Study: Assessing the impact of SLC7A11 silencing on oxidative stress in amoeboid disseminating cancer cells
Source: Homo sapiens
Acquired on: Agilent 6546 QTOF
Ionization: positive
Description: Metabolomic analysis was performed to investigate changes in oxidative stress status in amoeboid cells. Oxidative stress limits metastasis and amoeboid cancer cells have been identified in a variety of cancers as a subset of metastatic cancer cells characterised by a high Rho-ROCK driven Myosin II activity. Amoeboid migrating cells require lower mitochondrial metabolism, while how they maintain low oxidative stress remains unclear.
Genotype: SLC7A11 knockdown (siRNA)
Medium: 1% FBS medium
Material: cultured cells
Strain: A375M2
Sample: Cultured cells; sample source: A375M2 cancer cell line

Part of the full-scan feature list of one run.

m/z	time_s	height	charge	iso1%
101.059	212	5.8e3	-	-
392.032	212	5.1e3	-	-
928.000	212	4.9e3	-	-
330.057	212	4.7e3	-	-
313.222	213	1.6e4	1	21
524.055	213	1.2e4	-	-
281.123	213	1.1e4	-	-
250.092	213	1.1e4	-	-
466.011	213	1.0e4	-	-
884.040	213	9.3e3	1	34
158.117	213	9.3e3	-	-
862.057	213	9.1e3	-	-
371.227	213	8.5e3	-	-
828.035	213	8.4e3	1	43
766.035	213	8.2e3	-	-
405.208	213	7.9e3	-	-
806.051	213	7.8e3	1	36
663.126	213	7.2e3	-	-
150.077	213	6.5e3	-	-
702.065	213	6.4e3	-	-
381.081	213	6.1e3	-	-
580.013	213	6.1e3	-	-
178.085	213	6.1e3	-	-
100.111	213	5.7e3	-	-
141.138	213	5.1e3	-	-
906.018	213	4.8e3	-	-
130.086	213	4.7e3	-	-
209.127	214	2.2e4	1	22
169.096	214	2.2e4	1	9
524.190	214	1.9e4	1	24
214.154	214	1.5e4	-	-
294.141	214	8.0e3	-	-
115.122	214	7.9e3	-	-
235.117	214	6.1e3	-	-
583.934	214	6.1e3	-	-
293.193	214	6.0e3	-	-
685.110	214	4.7e3	-	-
129.078	214	4.5e3	-	-
202.179	215	2.4e4	1	13
589.940	215	1.6e4	1	24
150.054	215	1.4e4	-	-
102.091	215	1.0e4	-	-
561.942	215	7.8e3	-	-
316.123	215	4.8e3	-	-
229.153	216	1.9e4	-	-
102.127	216	1.3e4	-	-
314.206	216	1.2e4	-	-
583.924	216	9.4e3	1	15
215.138	216	4.7e3	-	-
330.202	216	4.6e3	-	-
362.874	217	7.9e3	-	-
242.927	217	4.9e3	-	-
122.059	217	4.8e3	-	-
106.064	218	1.8e4	-	-
123.067	218	1.0e4	-	-
248.148	218	9.5e3	-	-
200.974	218	9.4e3	-	-
107.072	218	5.5e3	-	-
384.855	218	5.3e3	-	-
158.153	219	8.5e3	-	-
446.081	219	5.9e3	-	-
424.100	219	5.1e3	-	-
180.903	219	4.7e3	-	-
212.973	220	5.5e3	-	-
264.898	221	1.5e4	-	-
138.065	221	6.8e3	-	-
241.078	221	6.1e3	-	-
130.049	222	1.3e4	-	-
130.097	222	5.2e3	-	-
136.930	223	1.8e4	-	-
162.049	223	8.4e3	-	-
169.096	224	1.6e4	-	-
385.073	224	1.6e4	1	11
241.117	224	7.2e3	-	-
363.091	225	1.8e4	1	15
356.857	225	5.8e3	-	-
224.905	226	1.1e4	-	-
334.875	226	7.2e3	-	-
203.052	226	5.9e3	-	-
418.878	228	1.2e4	-	-
462.842	228	8.7e3	-	-
120.953	228	4.6e3	-	-
118.086	229	1.9e4	1	11
124.999	229	1.6e4	-	-
440.860	229	1.2e4	-	-
331.996	229	6.0e3	-	-
202.923	230	2.0e4	-	-
922.005	230	1.2e4	1	24
166.062	231	6.0e3	-	-
652.049	231	4.7e3	-	-
206.054	231	4.6e3	-	-
242.000	232	1.0e4	-	-
439.945	232	5.0e3	-	-
433.927	233	5.9e3	-	-
288.840	233	4.6e3	-	-
203.222	234	6.6e3	-	-
312.893	234	6.0e3	-	-
218.888	235	1.0e4	-	-
298.869	235	5.4e3	-	-
278.906	236	4.9e3	-	-
116.941	238	1.2e4	-	-
252.143	239	7.3e3	-	-
420.855	239	6.5e3	-	-
102.942	239	6.1e3	-	-
632.788	239	5.6e3	-	-
198.940	241	1.5e4	-	-
428.828	241	1.1e4	-	-
258.881	241	9.5e3	-	-
450.811	241	5.6e3	-	-
246.934	242	9.3e3	-	-
121.050	242	9.1e3	-	-
412.862	244	2.2e4	-	-
102.925	244	1.4e4	-	-
456.826	244	9.6e3	-	-
434.844	245	1.6e4	-	-
610.793	245	5.1e3	-	-
136.024	245	4.9e3	-	-
610.806	246	7.4e3	-	-
368.874	247	1.1e4	-	-
374.892	247	1.1e4	-	-
182.963	247	9.6e3	-	-
138.974	247	6.9e3	-	-
352.909	248	2.3e4	-	-
220.018	248	1.7e4	-	-
411.946	248	8.5e3	-	-
314.950	248	8.5e3	-	-
396.896	248	8.4e3	-	-
176.946	248	7.2e3	-	-
292.957	248	6.8e3	-	-
373.985	248	6.1e3	-	-
220.944	248	5.6e3	-	-
351.993	248	4.7e3	-	-
389.964	249	1.7e4	1	43
330.012	249	1.6e4	-	-
192.997	249	1.2e4	-	-
100.010	249	1.2e4	-	-
170.012	249	1.1e4	-	-
254.997	249	9.8e3	-	-
167.018	249	9.6e3	-	-
428.925	249	9.5e3	-	-
139.023	249	9.3e3	-	-
248.031	249	9.2e3	-	-
331.013	249	8.8e3	-	-
283.211	249	8.6e3	-	-
211.008	249	8.2e3	-	-
434.941	249	7.3e3	-	-
258.979	249	7.3e3	-	-
110.071	249	7.0e3	-	-
214.010	249	6.2e3	-	-
368.972	249	5.6e3	-	-
389.048	249	5.6e3	-	-
269.109	249	5.5e3	-	-
139.001	249	5.5e3	-	-
109.991	249	5.3e3	-	-
316.939	249	5.2e3	-	-
214.001	249	4.6e3	-	-
140.016	249	4.6e3	-	-
105.000	250	2.4e4	-	-
186.021	250	2.1e4	-	-
363.091	250	1.7e4	1	24
406.028	250	1.3e4	-	-
272.159	250	1.3e4	-	-
106.065	250	1.2e4	-	-
138.066	250	1.2e4	-	-
341.109	250	1.1e4	-	-
250.037	250	1.1e4	-	-
423.006	250	1.1e4	-	-
118.086	250	1.0e4	-	-
158.153	250	1.0e4	-	-
204.031	250	9.9e3	-	-
313.063	250	9.1e3	-	-
144.101	250	8.9e3	-	-
209.127	250	8.6e3	-	-
241.079	250	8.5e3	-	-
112.021	250	8.5e3	-	-
229.154	250	8.3e3	-	-
156.076	250	8.0e3	-	-
145.049	250	7.8e3	-	-
272.018	250	7.5e3	-	-
111.007	250	7.4e3	-	-
407.029	250	7.2e3	-	-
230.989	250	6.0e3	-	-
123.067	250	5.7e3	-	-
125.070	250	5.5e3	-	-
124.990	250	4.6e3	-	-
412.959	250	4.6e3	-	-
128.033	250	4.6e3	-	-
106.048	250	4.6e3	-	-
449.010	251	2.0e4	1	18
405.026	251	1.5e4	-	-
195.031	251	1.2e4	-	-
130.097	251	1.1e4	-	-
464.062	251	9.4e3	-	-
281.088	251	8.2e3	-	-
144.992	251	6.6e3	-	-
465.066	251	6.5e3	-	-
509.040	251	6.0e3	-	-
230.980	251	5.5e3	-	-
450.003	251	5.0e3	-	-
232.987	251	4.6e3	-	-
